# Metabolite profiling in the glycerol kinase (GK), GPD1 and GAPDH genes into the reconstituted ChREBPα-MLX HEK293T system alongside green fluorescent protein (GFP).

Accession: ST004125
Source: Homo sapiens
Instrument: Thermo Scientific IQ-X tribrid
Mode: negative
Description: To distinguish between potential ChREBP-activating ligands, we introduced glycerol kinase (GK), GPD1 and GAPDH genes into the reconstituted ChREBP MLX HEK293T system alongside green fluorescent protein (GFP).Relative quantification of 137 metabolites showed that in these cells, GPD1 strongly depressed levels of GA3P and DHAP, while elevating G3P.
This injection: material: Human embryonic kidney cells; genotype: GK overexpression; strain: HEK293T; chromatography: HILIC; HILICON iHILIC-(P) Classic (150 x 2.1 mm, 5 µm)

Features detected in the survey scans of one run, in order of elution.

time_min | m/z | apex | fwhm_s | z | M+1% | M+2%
6.13 | 156.066 | 3.3e4 | 13 | - | - | -
6.13 | 166.833 | 3.3e4 | 13 | - | - | -
6.13 | 221.066 | 2.3e4 | 10 | - | - | -
6.13 | 140.072 | 2.3e4 | 16 | - | - | -
6.13 | 89.033 | 1.8e4 | 17 | - | - | -
6.13 | 126.020 | 1.5e4 | 6 | - | - | -
6.13 | 149.994 | 1.5e4 | 10 | - | - | -
6.15 | 302.105 | 1.5e5 | 9 | 1 | 18 | -
6.15 | 246.044 | 1.3e5 | 9 | 1 | 15 | -
6.15 | 338.082 | 1.1e5 | 9 | - | - | -
6.15 | 188.075 | 1.0e5 | 10 | - | - | -
6.15 | 169.834 | 1.0e5 | 9 | - | - | -
6.15 | 147.030 | 1.0e5 | 13 | - | - | -
6.15 | 88.040 | 9.4e4 | 16 | - | - | -
6.15 | 295.007 | 9.3e4 | 7 | - | - | -
6.15 | 215.055 | 8.3e4 | 13 | - | - | -
6.15 | 274.999 | 7.9e4 | 9 | - | - | -
6.15 | 276.109 | 7.8e4 | 7 | - | - | -
6.15 | 239.023 | 6.9e4 | 6 | - | - | -
6.15 | 87.045 | 4.9e4 | 12 | - | - | -
6.15 | 292.032 | 4.7e4 | 7 | - | - | -
6.15 | 103.040 | 4.4e4 | 14 | - | - | -
6.15 | 189.077 | 4.1e4 | 10 | - | - | -
6.15 | 128.072 | 3.8e4 | 19 | - | - | -
6.15 | 144.085 | 3.6e4 | 10 | - | - | -
6.15 | 157.050 | 3.4e4 | 20 | - | - | -
6.15 | 245.103 | 3.2e4 | 13 | - | - | -
6.15 | 148.991 | 3.2e4 | 7 | - | - | -
6.15 | 265.038 | 3.1e4 | 6 | - | - | -
6.15 | 327.181 | 3.0e4 | 18 | - | - | -
6.15 | 259.082 | 3.0e4 | 9 | - | - | -
6.15 | 340.079 | 2.8e4 | 7 | - | - | -
6.15 | 86.025 | 2.7e4 | 10 | - | - | -
6.15 | 104.035 | 2.4e4 | 14 | - | - | -
6.15 | 173.045 | 2.3e4 | 13 | - | - | -
6.15 | 131.071 | 2.1e4 | 7 | - | - | -
6.15 | 137.892 | 2.1e4 | 7 | - | - | -
6.15 | 207.978 | 2.1e4 | 9 | - | - | -
6.15 | 295.096 | 2.0e4 | 6 | - | - | -
6.15 | 254.080 | 1.7e4 | 14 | - | - | -
6.15 | 158.028 | 1.5e4 | 9 | - | - | -
6.15 | 103.015 | 1.2e4 | 11 | - | - | -
6.15 | 116.900 | 1.2e4 | 13 | - | - | -
6.15 | 88.012 | 1.2e4 | 11 | - | - | -
6.18 | 126.031 | 1.5e5 | 16 | 1 | 9 | -
6.18 | 129.056 | 1.4e5 | 17 | - | - | -
6.18 | 136.892 | 1.4e5 | 13 | - | - | -
6.18 | 136.863 | 1.1e5 | 17 | - | - | -
6.18 | 74.025 | 1.0e5 | 16 | - | - | -
6.18 | 130.051 | 9.2e4 | 17 | - | - | -
6.18 | 227.104 | 8.8e4 | 12 | - | - | -
6.18 | 158.082 | 6.7e4 | 16 | - | - | -
6.18 | 248.973 | 6.5e4 | 13 | - | - | -
6.18 | 127.015 | 5.8e4 | 16 | - | - | -
6.18 | 217.020 | 5.8e4 | 11 | - | - | -
6.18 | 174.023 | 5.7e4 | 9 | - | - | -
6.18 | 112.040 | 5.6e4 | 13 | - | - | -
6.18 | 318.061 | 4.3e4 | 9 | - | - | -
6.18 | 135.895 | 4.3e4 | 13 | - | - | -
6.18 | 290.775 | 4.1e4 | 19 | - | - | -
6.18 | 72.993 | 4.0e4 | 16 | - | - | -
6.18 | 412.128 | 3.0e4 | 6 | - | - | -
6.18 | 102.056 | 2.9e4 | 13 | - | - | -
6.18 | 433.194 | 2.7e4 | 7 | - | - | -
6.18 | 137.024 | 2.7e4 | 10 | - | - | -
6.18 | 112.015 | 2.7e4 | 16 | - | - | -
6.18 | 247.082 | 2.6e4 | 10 | - | - | -
6.18 | 129.032 | 2.3e4 | 14 | - | - | -
6.18 | 127.051 | 2.3e4 | 17 | - | - | -
6.18 | 202.083 | 2.0e4 | 16 | - | - | -
6.18 | 127.076 | 2.0e4 | 7 | - | - | -
6.18 | 261.098 | 1.8e4 | 12 | - | - | -
6.18 | 308.187 | 1.7e4 | 14 | - | - | -
6.18 | 239.140 | 1.7e4 | 16 | - | - | -
6.18 | 100.004 | 1.4e4 | 19 | - | - | -
6.18 | 155.865 | 1.3e4 | 10 | - | - | -
6.20 | 337.095 | 2.1e5 | 6 | - | - | -
6.20 | 170.833 | 1.9e5 | 7 | - | - | -
6.20 | 290.099 | 1.9e5 | 6 | - | - | -
6.20 | 116.035 | 1.7e5 | 16 | - | - | -
6.20 | 162.982 | 1.6e5 | 14 | - | - | -
6.20 | 273.109 | 1.4e5 | 7 | - | - | -
6.20 | 288.778 | 1.2e5 | 16 | - | - | -
6.20 | 128.038 | 9.5e4 | 13 | - | - | -
6.20 | 85.029 | 9.1e4 | 11 | - | - | -
6.20 | 205.083 | 8.9e4 | 7 | - | - | -
6.20 | 126.905 | 8.7e4 | 13 | - | - | -
6.20 | 204.087 | 8.7e4 | 7 | - | - | -
6.20 | 85.004 | 8.0e4 | 16 | - | - | -
6.20 | 282.084 | 5.8e4 | 9 | - | - | -
6.20 | 212.023 | 5.4e4 | 7 | - | - | -
6.20 | 125.024 | 5.2e4 | 14 | - | - | -
6.20 | 191.019 | 5.1e4 | 15 | - | - | -
6.20 | 95.014 | 5.0e4 | 10 | - | - | -
6.20 | 174.828 | 5.0e4 | 9 | - | - | -
6.20 | 230.078 | 4.7e4 | 6 | - | - | -
6.20 | 114.902 | 4.7e4 | 16 | - | - | -
6.20 | 170.997 | 4.5e4 | 22 | - | - | -
6.20 | 217.049 | 4.4e4 | 13 | - | - | -
6.20 | 158.034 | 4.3e4 | 7 | - | - | -
